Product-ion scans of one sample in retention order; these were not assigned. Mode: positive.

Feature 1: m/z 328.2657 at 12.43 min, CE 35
98.984 100
93.036 63
75.026 51
283.174 25
176.213 19
63.018 18
260.943 18
173.168 17
65.045 15
146.869 15

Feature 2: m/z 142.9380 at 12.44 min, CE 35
54.060 100
54.771 91
119.393 90
97.240 88
62.410 84

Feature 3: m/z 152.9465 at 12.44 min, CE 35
108.044 100
121.541 92
51.609 81
53.290 77
77.398 73
132.924 73
84.272 71
143.701 71
57.813 65

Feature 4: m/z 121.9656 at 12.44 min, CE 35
94.065 100
93.057 86
80.049 60

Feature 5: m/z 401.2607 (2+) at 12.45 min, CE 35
173.458 100
220.956 22
315.427 21
773.386 20
555.974 20
454.331 20
461.193 19
796.831 19
283.384 18
309.952 18

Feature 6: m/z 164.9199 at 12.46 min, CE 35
164.920 100
81.070 67
134.990 67
161.064 65

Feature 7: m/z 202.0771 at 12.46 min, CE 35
202.077 100
143.939 4
197.189 3
108.879 3
78.969 3

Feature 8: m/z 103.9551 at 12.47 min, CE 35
62.929 100
58.065 93
85.917 31
98.650 30
96.783 29
62.462 28

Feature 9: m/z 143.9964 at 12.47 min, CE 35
98.096 100
116.971 73
89.170 47
51.098 45
94.788 43
116.389 42
98.524 39
57.245 36

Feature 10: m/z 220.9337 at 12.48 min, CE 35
90.976 100
176.195 23
95.919 21
80.996 20
64.017 18

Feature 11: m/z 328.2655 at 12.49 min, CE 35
98.984 100
93.036 75
75.026 39
117.073 34
89.059 22
293.883 20
112.890 19
60.026 18
264.986 18
315.261 18

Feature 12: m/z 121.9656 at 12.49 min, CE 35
94.065 100
93.057 77
80.049 44

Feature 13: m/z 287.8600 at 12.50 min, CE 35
147.354 100
173.462 86
147.363 83
147.372 81
147.336 69
147.346 57
89.206 44
150.627 40
235.522 40

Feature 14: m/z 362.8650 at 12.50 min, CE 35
164.920 100
294.877 50
298.225 35
74.965 33
101.110 31
274.068 30
138.119 27
153.862 27
99.950 26

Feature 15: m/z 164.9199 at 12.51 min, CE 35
164.920 100
64.927 42
59.012 33

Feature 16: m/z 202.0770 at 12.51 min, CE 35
202.077 100
59.900 4
120.072 3

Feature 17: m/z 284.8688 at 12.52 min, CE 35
164.920 100
173.463 59
83.945 29
223.317 29
171.453 29
197.508 27
67.358 26
136.808 26
62.353 26
102.706 25

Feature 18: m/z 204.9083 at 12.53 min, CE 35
149.023 100
120.117 98
160.836 87
113.074 83
57.935 78
122.063 77
62.919 74
125.103 74
89.033 69

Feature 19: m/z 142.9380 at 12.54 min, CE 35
128.295 100

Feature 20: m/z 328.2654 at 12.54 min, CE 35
98.984 100
93.036 57
89.059 37
283.174 27
75.026 23
317.919 17
304.230 16
158.893 16

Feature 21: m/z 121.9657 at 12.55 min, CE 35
94.065 100
84.148 68
57.560 64
102.815 64
74.264 64
58.538 63
56.137 63
82.096 63
109.210 62
54.676 60

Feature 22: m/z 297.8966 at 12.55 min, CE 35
173.462 100
87.044 30
175.461 19
61.795 19
247.097 19
59.276 18
109.659 18
228.823 17
225.736 17
75.585 17

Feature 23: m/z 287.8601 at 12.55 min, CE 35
147.368 100
147.360 89
173.458 88
147.350 84
147.341 57
59.943 52
147.377 48
77.180 48
116.894 47
220.542 47

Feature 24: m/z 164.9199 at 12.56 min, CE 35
164.920 100
53.295 83
106.784 80
59.824 74
59.816 73
113.857 71
124.117 70
55.601 67
70.716 65

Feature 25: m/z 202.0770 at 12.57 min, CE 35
202.077 100
173.462 14
196.132 4
88.785 4
84.653 3
131.588 3
65.723 3
106.723 3
170.553 3
117.498 3

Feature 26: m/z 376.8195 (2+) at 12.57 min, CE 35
296.862 100
147.360 56
173.463 54
147.350 53
198.895 45
147.342 45
147.370 36
142.938 33
189.565 33
189.601 32

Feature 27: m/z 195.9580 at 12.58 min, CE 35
147.361 100
147.352 74
173.462 72
147.370 68
147.379 62
147.343 49
98.542 40
147.388 38
149.641 38
79.946 36

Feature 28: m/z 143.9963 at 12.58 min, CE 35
84.959 100
52.070 66
98.096 63
71.986 57

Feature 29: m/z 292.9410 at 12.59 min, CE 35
60.013 100
101.059 96
232.786 96
60.919 93
74.051 92
205.171 86
253.150 82

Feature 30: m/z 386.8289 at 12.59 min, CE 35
208.905 100
383.379 27
305.797 24
335.048 24
364.780 22
71.043 22

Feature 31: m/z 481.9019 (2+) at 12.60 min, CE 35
269.925 100
268.941 27
173.461 23
366.909 21
147.362 20
147.343 19
147.351 15
287.935 15
147.371 15
172.087 12

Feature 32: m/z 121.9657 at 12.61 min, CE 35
94.065 100
54.843 84
67.474 68

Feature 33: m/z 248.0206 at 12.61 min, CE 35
173.461 100
90.105 15
241.664 15
234.029 14
92.758 14
70.648 13
67.663 13
56.680 13
57.984 13
212.496 13

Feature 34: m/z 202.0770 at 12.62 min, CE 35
202.077 100
102.091 4
145.911 3

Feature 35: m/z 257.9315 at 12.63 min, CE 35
142.938 100
78.088 18
169.206 16
179.151 16

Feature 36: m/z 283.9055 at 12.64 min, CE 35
123.992 100
73.028 92
106.966 86
89.059 84
133.085 76
214.086 69
106.845 69
239.147 66
250.266 65
235.107 62

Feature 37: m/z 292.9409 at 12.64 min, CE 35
101.059 100
124.975 84
73.985 72
62.994 71

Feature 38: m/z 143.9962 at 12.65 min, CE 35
120.573 100
51.452 91
53.581 85
104.205 82
54.192 81
112.670 79
84.959 76
65.856 75
61.717 67

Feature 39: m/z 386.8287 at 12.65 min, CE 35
208.904 100
289.845 29
272.053 21
63.919 21
165.801 19
298.136 19
287.225 18
205.989 18

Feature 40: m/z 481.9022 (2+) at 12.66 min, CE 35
173.459 100
269.925 79
268.941 36
366.908 24
832.956 16
613.811 14
373.873 14
403.251 13
789.878 13
356.356 12

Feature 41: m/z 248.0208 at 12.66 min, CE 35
109.966 100
214.259 100
106.089 96
171.114 93
243.259 91
211.239 89

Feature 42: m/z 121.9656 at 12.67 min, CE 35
93.057 100
62.929 54
80.049 42
96.875 36

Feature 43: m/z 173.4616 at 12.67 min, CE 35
173.458 100
86.432 56
84.718 56
71.806 52
71.418 51
82.362 51
90.276 47
66.647 45
150.832 45
70.696 44

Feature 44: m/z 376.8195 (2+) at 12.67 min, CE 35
296.862 100
173.464 46
173.456 46
278.852 35
556.578 30
198.895 29
275.465 27
385.444 26
278.575 26
271.063 25

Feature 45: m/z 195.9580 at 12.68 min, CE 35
147.355 100
173.463 87
147.373 82
147.347 75
147.364 74
147.337 60
67.198 51
147.381 51
73.028 49
147.750 48

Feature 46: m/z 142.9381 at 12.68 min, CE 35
64.985 100
109.143 88
55.037 86
58.963 84
52.045 82

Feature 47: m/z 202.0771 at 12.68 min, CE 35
202.077 100
73.959 4
102.091 4
155.976 4
152.958 3
92.903 3
65.031 3
90.962 3
81.033 3

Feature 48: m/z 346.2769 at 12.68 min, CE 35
93.036 100
304.229 74
75.026 59
117.072 43
286.218 21
183.942 18
122.847 17
255.945 16
167.166 14
62.069 14

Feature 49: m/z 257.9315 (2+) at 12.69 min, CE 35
142.938 100
173.463 51
280.709 11
111.522 11
202.658 11
120.644 10
294.372 10
84.873 10
138.511 10
353.748 10

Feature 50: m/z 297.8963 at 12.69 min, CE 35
87.043 100
269.750 54
287.207 54
252.110 50
78.051 50
96.858 50
173.927 46
238.132 46
65.076 46

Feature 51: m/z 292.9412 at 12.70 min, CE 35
101.059 100
271.872 53
60.038 47
182.051 47
148.175 46
128.877 46
166.923 45
79.041 43

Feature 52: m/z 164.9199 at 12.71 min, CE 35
154.361 100
139.862 91
87.143 90
54.906 85
94.897 85
108.585 84
57.875 83

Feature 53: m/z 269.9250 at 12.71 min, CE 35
175.205 100
85.075 91
206.914 88
211.993 86
61.897 84
88.116 83
167.917 82
125.883 75

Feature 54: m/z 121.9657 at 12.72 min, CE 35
62.929 100
94.065 98
93.057 65
69.934 55
50.951 49

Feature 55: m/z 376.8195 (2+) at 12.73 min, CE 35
173.461 100
296.862 96
278.852 43
198.895 24
338.198 19
255.213 16
154.749 16
343.445 15
334.554 15
335.426 15

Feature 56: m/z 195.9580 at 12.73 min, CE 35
173.458 100
173.465 58
133.449 57
73.245 56
192.463 51
127.808 47
108.946 46
59.859 46
57.612 43
69.030 41

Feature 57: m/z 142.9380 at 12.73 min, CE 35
59.843 100
80.945 93
88.676 87
91.428 84
64.919 83
118.913 80
56.090 78
53.348 77
76.172 76
88.533 74

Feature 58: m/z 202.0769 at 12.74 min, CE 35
202.077 100
90.023 4
86.867 4
102.091 4
135.007 3

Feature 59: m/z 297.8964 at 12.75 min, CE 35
87.044 100
274.880 76
93.076 62
214.943 55
89.068 53
279.207 47
62.923 47

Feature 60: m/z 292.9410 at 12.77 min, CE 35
193.017 100
77.104 97
144.966 91
132.887 86
189.206 84
151.074 82

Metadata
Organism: Homo sapiens
Mass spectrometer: Obitrap ID-X Tribrid
Material: tibial bone
Time: 2-10 days (fresh, pre-placement)
Decomposition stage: Fresh
Clinical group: deceased body donor
Method: HILIC, positive ESI, metabolomics
Title: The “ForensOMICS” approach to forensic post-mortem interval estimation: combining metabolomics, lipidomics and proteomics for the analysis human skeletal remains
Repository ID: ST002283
